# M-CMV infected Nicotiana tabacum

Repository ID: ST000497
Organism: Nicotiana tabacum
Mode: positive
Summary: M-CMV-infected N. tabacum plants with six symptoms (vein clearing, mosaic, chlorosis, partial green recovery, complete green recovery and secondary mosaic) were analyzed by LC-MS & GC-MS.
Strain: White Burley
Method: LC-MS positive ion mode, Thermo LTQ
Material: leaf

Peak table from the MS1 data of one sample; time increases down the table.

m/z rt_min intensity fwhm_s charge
252.3 1.52 1.8e4 3 -
371.1 1.52 1.6e4 2 -
501.7 1.52 1.6e4 2 -
412.2 1.52 1.5e4 4 -
586.8 1.52 1.5e4 3 -
366.2 1.52 1.4e4 2 -
445.2 1.52 1.2e4 3 -
356.0 1.52 1.2e4 2 -
647.9 1.52 1.1e4 2 -
321.2 1.52 1.1e4 2 -
367.3 1.52 2.1e4 2 -
265.2 1.52 2.0e4 2 -
588.2 1.52 1.2e4 2 -
275.2 1.52 1.2e4 3 -
364.8 1.52 1.1e4 3 -
263.1 1.53 2.7e4 2 -
410.2 1.53 1.6e4 2 -
337.3 1.54 2.8e4 2 1
346.1 1.54 2.5e4 2 -
360.3 1.54 1.5e4 3 -
229.2 1.55 3.1e4 2 -
149.1 1.55 2.9e4 26 -
300.2 1.55 2.7e4 4 -
314.1 1.56 2.3e4 2 -
224.1 1.56 2.0e4 7 -
552.4 1.56 1.5e4 2 1
446.1 1.56 1.3e4 2 1
375.2 1.57 3.5e4 2 1
680.1 1.57 2.9e4 2 1
404.2 1.57 1.2e4 2 1
192.1 1.57 1.0e4 10 -
180.1 1.57 5.5e4 9 -
302.2 1.57 2.1e4 2 -
210.0 1.58 5.8e4 12 -
261.3 1.58 1.1e4 2 -
255.3 1.58 1.1e4 2 -
162.1 1.59 1.7e4 3 -
233.2 1.59 1.1e4 7 -
152.1 1.60 3.6e4 3 -
189.1 1.60 2.6e4 2 -
294.2 1.60 2.2e4 4 -
122.1 1.60 1.8e4 2 -
239.1 1.60 1.3e4 4 -
146.1 1.60 2.0e4 3 -
257.2 1.60 1.5e4 2 -
328.1 1.62 4.1e4 2 1
333.3 1.62 1.7e4 2 -
242.1 1.62 1.3e4 5 -
268.1 1.62 1.3e4 3 -
240.2 1.63 2.1e4 2 -
375.3 1.63 1.3e4 3 -
226.2 1.64 1.5e4 4 -
249.1 1.64 1.3e4 3 -
271.2 1.65 1.5e4 3 -
262.3 1.65 1.4e4 3 -
230.2 1.65 4.8e4 2 1
221.1 1.65 1.4e4 2 -
191.1 1.66 3.2e4 2 -
261.2 1.67 2.9e4 2 -
371.1 1.67 2.7e4 2 -
366.1 1.67 5.4e4 3 1
276.2 1.67 1.5e4 2 -
483.6 1.67 1.1e4 2 -
253.3 1.67 1.0e4 2 -
270.1 1.68 5.4e4 2 -
320.1 1.68 4.6e4 2 1
340.2 1.68 3.2e4 2 1
119.2 1.68 2.7e4 2 -
322.3 1.68 2.4e4 2 -
213.1 1.68 2.3e4 2 -
381.2 1.68 1.9e4 4 1
457.1 1.68 1.5e4 3 1
375.2 1.68 1.5e4 2 -
275.2 1.68 1.3e4 2 -
323.3 1.68 1.2e4 2 -
390.1 1.68 1.1e4 3 -
100.1 1.69 4.4e4 2 -
252.2 1.69 1.8e4 2 -
398.3 1.69 1.3e4 2 1
220.1 1.70 3.0e4 2 -
333.2 1.70 2.3e4 2 1
234.1 1.70 2.0e4 16 -
148.1 1.70 1.7e4 43 -
308.1 1.70 1.3e4 2 -
307.2 1.70 3.5e4 3 -
326.2 1.70 2.4e4 2 -
284.2 1.70 1.8e4 3 -
238.2 1.71 4.8e4 2 -
151.1 1.71 3.0e4 16 -
317.3 1.73 1.2e4 3 -
807.7 1.73 1.1e4 2 1
206.1 1.73 2.9e4 4 -
538.4 1.73 2.8e4 2 1
363.3 1.73 2.0e4 2 1
320.1 1.73 1.9e4 2 -
325.2 1.73 1.3e4 2 -
372.2 1.73 1.1e4 4 -
134.0 1.74 1.7e4 4 -
465.6 1.74 1.1e4 3 -
443.4 1.75 5.8e4 2 1
243.3 1.75 4.1e4 2 -
383.2 1.75 2.1e4 2 1
404.3 1.75 1.7e4 6 -
395.3 1.75 1.6e4 8 -
216.2 1.75 1.2e4 12 -
392.2 1.76 1.8e4 2 -
287.2 1.76 3.7e4 3 -
269.4 1.76 1.5e4 3 -
453.2 1.76 1.4e4 2 -
679.3 1.76 1.1e4 1 -
299.2 1.76 1.1e4 2 -
209.2 1.77 5.3e4 2 -
275.3 1.77 3.1e4 2 -
188.1 1.77 2.2e4 3 -
262.2 1.77 1.9e4 2 -
526.9 1.77 1.1e4 3 -
128.1 1.78 2.6e4 2 -
455.4 1.78 1.9e4 2 1
306.2 1.78 1.4e4 2 -
361.3 1.78 1.2e4 3 -
114.0 1.78 2.4e4 2 -
403.7 1.79 4.3e4 2 1
184.1 1.79 3.2e4 8 -
281.1 1.79 2.1e4 5 -
236.2 1.79 2.1e4 2 -
318.1 1.79 1.8e4 2 -
791.7 1.79 1.2e4 2 -
406.2 1.79 1.1e4 4 -
162.1 1.81 2.2e4 4 -
461.0 1.82 5.3e4 2 1
242.2 1.82 4.9e4 3 1
237.0 1.82 4.4e4 3 -
190.1 1.82 3.3e4 2 -
492.2 1.82 2.0e4 1 1
239.1 1.82 1.7e4 3 -
319.1 1.82 1.6e4 2 -
307.1 1.82 1.4e4 3 -
335.2 1.82 1.7e4 2 -
645.6 1.82 1.2e4 3 1
505.0 1.82 1.2e4 2 -
286.2 1.83 3.1e4 3 -
821.6 1.83 1.1e4 4 1
465.4 1.84 1.6e4 5 -
325.3 1.84 1.1e4 3 -
536.4 1.84 3.0e4 3 1
201.0 1.84 2.4e4 4 -
219.1 1.84 2.0e4 2 -
185.1 1.85 6.1e4 3 -
374.4 1.85 4.3e4 2 1
296.1 1.85 1.1e4 11 -
322.3 1.87 1.4e4 3 -
295.2 1.87 1.2e4 5 -
364.1 1.87 1.1e4 3 -
298.1 1.88 2.8e4 2 -
481.4 1.88 1.7e4 2 1
789.7 1.88 1.4e4 2 -
303.4 1.88 5.0e4 2 -
302.3 1.88 4.8e4 2 -
485.5 1.88 3.0e4 2 1
454.2 1.88 2.4e4 2 -
521.3 1.88 2.4e4 2 1
382.2 1.88 1.8e4 3 1
248.2 1.88 1.4e4 3 -
452.1 1.89 5.0e4 1 1
457.4 1.89 2.1e4 1 1
245.1 1.89 1.5e4 3 -
440.2 1.89 1.4e4 3 -
313.3 1.89 1.2e4 2 -
194.2 1.89 3.4e4 1 -
342.1 1.89 2.5e4 2 -
450.1 1.89 2.3e4 1 -
251.2 1.89 2.3e4 2 -
305.2 1.89 2.3e4 12 -
742.2 1.89 1.4e4 2 -
745.4 1.89 1.4e4 1 1
434.3 1.90 1.2e4 2 -
341.3 1.90 1.1e4 2 -
262.2 1.91 2.4e4 2 -
339.1 1.91 2.1e4 2 -
337.2 1.91 2.0e4 2 -
338.1 1.91 1.5e4 2 -
95.6 1.91 5.6e4 15 -
444.3 1.91 2.0e4 3 -
247.2 1.91 1.8e4 3 -
250.1 1.91 1.8e4 3 -
430.1 1.91 1.6e4 2 1
120.0 1.91 1.5e4 3 -
445.1 1.91 1.4e4 4 -
353.0 1.91 1.1e4 2 -
549.2 1.91 1.1e4 4 1
239.0 1.92 2.0e4 3 -
297.1 1.92 1.9e4 2 -
225.2 1.93 4.2e4 2 -
227.2 1.93 1.6e4 3 -
249.0 1.93 1.2e4 4 -
298.2 1.94 3.5e4 2 1
100.1 1.94 2.8e4 2 -
270.1 1.94 1.8e4 2 -
289.2 1.94 1.3e4 5 -
219.1 1.94 4.1e4 2 -
221.2 1.94 2.5e4 3 -
388.2 1.94 2.2e4 3 -
284.1 1.94 2.1e4 4 -
659.6 1.94 1.9e4 3 -
237.2 1.94 1.8e4 2 -
246.2 1.95 1.7e4 3 -
242.4 1.95 1.6e4 3 -
105.0 1.96 6.4e4 3 -
206.1 1.96 3.0e4 9 -
408.1 1.96 1.7e4 4 -
260.2 1.97 2.0e4 2 -
374.2 1.97 1.3e4 4 -
361.3 1.97 1.2e4 2 1
228.1 1.97 1.1e4 5 -
385.0 1.98 4.2e4 2 -
138.1 1.98 2.8e4 2 -
257.1 1.98 2.3e4 2 -
154.1 1.98 1.1e4 4 -
350.1 1.99 1.3e4 2 -
355.3 1.99 1.0e4 3 -
627.6 2.00 2.2e4 3 1
342.1 2.00 1.2e4 2 -
203.1 2.01 5.3e4 2 -
184.1 2.02 5.9e4 2 -
386.2 2.02 1.3e4 5 -
353.2 2.02 1.9e4 3 1
469.2 2.02 1.3e4 2 1
486.0 2.02 1.2e4 2 1
449.3 2.03 2.1e4 2 1
286.3 2.03 1.2e4 12 -
473.1 2.03 1.2e4 2 -
182.1 2.04 4.5e4 4 -
189.2 2.04 2.6e4 2 -
178.1 2.04 2.3e4 7 -
233.3 2.04 2.2e4 2 -
211.2 2.04 1.8e4 4 -
226.2 2.04 1.3e4 3 -
306.2 2.05 1.9e4 2 -
222.1 2.05 1.8e4 4 -
344.2 2.05 1.1e4 2 -
303.5 2.05 1.6e4 4 -
268.2 2.06 1.4e4 2 -
346.3 2.06 1.4e4 2 -
188.1 2.07 4.4e4 2 -
261.2 2.07 1.9e4 2 -
218.1 2.08 4.7e4 2 -
266.2 2.08 2.0e4 2 -
265.2 2.09 6.1e4 2 -
219.3 2.09 1.9e4 3 -
585.5 2.09 1.1e4 2 1
385.0 2.10 4.7e4 2 1
257.1 2.10 3.0e4 3 -
238.1 2.10 2.4e4 2 -
341.1 2.10 1.9e4 2 -
307.2 2.10 1.3e4 2 -
293.3 2.10 1.3e4 2 -
319.3 2.10 1.2e4 3 -
310.2 2.10 1.6e4 5 -
355.2 2.10 1.1e4 2 -
342.2 2.10 1.1e4 2 -
166.1 2.11 4.2e4 3 -
162.0 2.11 2.6e4 4 -
214.2 2.11 1.9e4 4 -
347.3 2.11 1.3e4 3 -
95.5 2.12 5.1e4 3 -
282.2 2.12 1.3e4 2 -
296.2 2.13 3.5e4 3 1
384.2 2.13 1.7e4 2 -
390.7 2.13 1.4e4 7 -
332.2 2.14 4.5e4 2 1
247.3 2.14 2.0e4 2 -
373.2 2.14 1.6e4 2 -
364.3 2.15 1.8e4 2 1
230.2 2.15 1.7e4 4 -
336.2 2.15 1.5e4 2 -
352.4 2.15 1.4e4 2 -
359.1 2.15 1.3e4 4 -
212.1 2.15 4.5e4 2 -
229.0 2.15 3.9e4 2 -
235.1 2.15 2.7e4 3 -
160.2 2.15 1.6e4 13 -
253.1 2.16 4.4e4 2 1
301.3 2.17 2.8e4 5 1
116.0 2.17 2.3e4 43 -
386.2 2.17 1.2e4 2 -
270.2 2.17 1.2e4 3 -
423.5 2.17 1.1e4 6 1
208.1 2.18 3.5e4 2 -
351.5 2.18 1.6e4 5 -
526.8 2.19 1.9e4 3 -
264.0 2.19 1.7e4 5 -
173.1 2.19 3.9e4 2 -
231.3 2.19 1.4e4 3 -
726.6 2.20 1.9e4 2 -
354.3 2.20 1.3e4 2 -
158.1 2.21 2.0e4 2 -
483.3 2.21 1.8e4 2 1
191.2 2.21 1.1e4 4 -
245.1 2.21 2.2e4 2 -
439.1 2.22 4.9e4 2 1
438.3 2.22 4.7e4 2 -
146.1 2.22 2.3e4 5 -
246.2 2.22 1.8e4 5 -
177.0 2.22 1.3e4 2 -
80.2 2.22 1.2e4 3 -
223.1 2.23 1.4e4 2 -
303.4 2.23 3.9e4 2 -
307.3 2.23 3.3e4 4 -
503.0 2.23 1.0e4 3 -
490.1 2.24 4.9e4 2 1
504.0 2.24 1.1e4 2 -
890.3 2.25 5.4e4 2 -
488.1 2.25 5.2e4 2 1
441.1 2.25 4.1e4 2 1
681.3 2.25 2.2e4 4 -
600.0 2.25 1.7e4 2 1
647.0 2.25 1.5e4 3 -
442.0 2.25 1.4e4 3 -
294.1 2.25 1.4e4 3 -
683.4 2.25 1.0e4 1 -
579.2 2.25 5.8e4 2 1
392.3 2.25 4.5e4 2 -
387.1 2.25 3.4e4 2 -
487.2 2.25 2.0e4 2 -
328.3 2.25 1.4e4 2 -
283.2 2.25 1.3e4 3 -
616.5 2.25 1.2e4 2 1
445.2 2.25 1.1e4 3 -
514.2 2.25 1.1e4 2 -
413.3 2.26 4.2e4 2 -
306.2 2.26 3.4e4 3 -
483.0 2.27 2.6e4 2 1
510.1 2.27 1.6e4 2 -
431.2 2.27 1.4e4 4 1
227.2 2.27 5.1e4 2 -
335.7 2.27 1.7e4 2 1
334.7 2.27 1.2e4 2 -
385.3 2.28 4.4e4 2 1
338.2 2.28 2.9e4 2 1
726.6 2.28 2.8e4 3 1
380.1 2.28 1.7e4 3 -
746.2 2.28 1.6e4 1 -
351.7 2.28 1.5e4 3 -
289.2 2.28 1.3e4 4 -
188.1 2.29 3.2e4 3 -
276.2 2.29 2.3e4 2 1
308.3 2.29 1.7e4 2 -
265.2 2.29 1.7e4 2 -
293.1 2.29 1.2e4 3 -
284.2 2.30 1.9e4 4 -
342.2 2.30 1.9e4 3 -
162.1 2.30 1.6e4 23 -
882.8 2.31 1.8e4 2 1
303.4 2.32 3.0e4 3 -
356.0 2.32 2.8e4 2 1
261.3 2.32 1.2e4 2 -
281.2 2.32 2.0e4 3 -
407.3 2.32 1.9e4 3 -
726.6 2.33 3.1e4 2 1
456.2 2.33 1.4e4 2 -
545.3 2.34 4.1e4 2 1
208.1 2.34 2.5e4 2 -
296.1 2.34 2.1e4 7 -
550.4 2.34 1.0e4 4 1
194.0 2.34 5.4e4 2 -
564.5 2.34 2.2e4 2 1
312.2 2.34 2.1e4 3 -
252.3 2.34 1.9e4 2 -
263.1 2.34 1.3e4 3 -
392.3 2.35 4.2e4 2 1
352.1 2.35 1.4e4 3 -
473.2 2.35 1.3e4 2 -
238.2 2.35 1.1e4 5 -
342.2 2.36 5.1e4 2 1
347.3 2.36 2.3e4 2 -
144.1 2.36 1.9e4 3 -
354.2 2.36 1.3e4 2 -
395.3 2.36 1.1e4 8 -
323.2 2.37 5.9e4 2 1
176.1 2.37 2.8e4 2 -
519.1 2.37 1.5e4 3 -
446.1 2.38 1.7e4 8 -
268.1 2.39 1.5e4 16 -
138.1 2.40 5.8e4 2 -
174.2 2.40 5.4e4 2 -
194.0 2.40 5.3e4 2 -
322.2 2.40 3.8e4 2 -
265.2 2.40 2.2e4 4 -
300.2 2.40 1.6e4 3 -
175.1 2.40 1.4e4 10 -
152.1 2.40 6.3e4 2 -
195.2 2.40 4.0e4 21 -
882.8 2.40 1.7e4 2 -
224.1 2.40 1.4e4 17 -
286.3 2.40 1.4e4 8 -
266.1 2.40 1.4e4 7 -
215.1 2.40 1.3e4 22 -
258.3 2.40 1.3e4 3 -
190.1 2.41 5.7e4 2 -
445.6 2.41 1.3e4 8 -
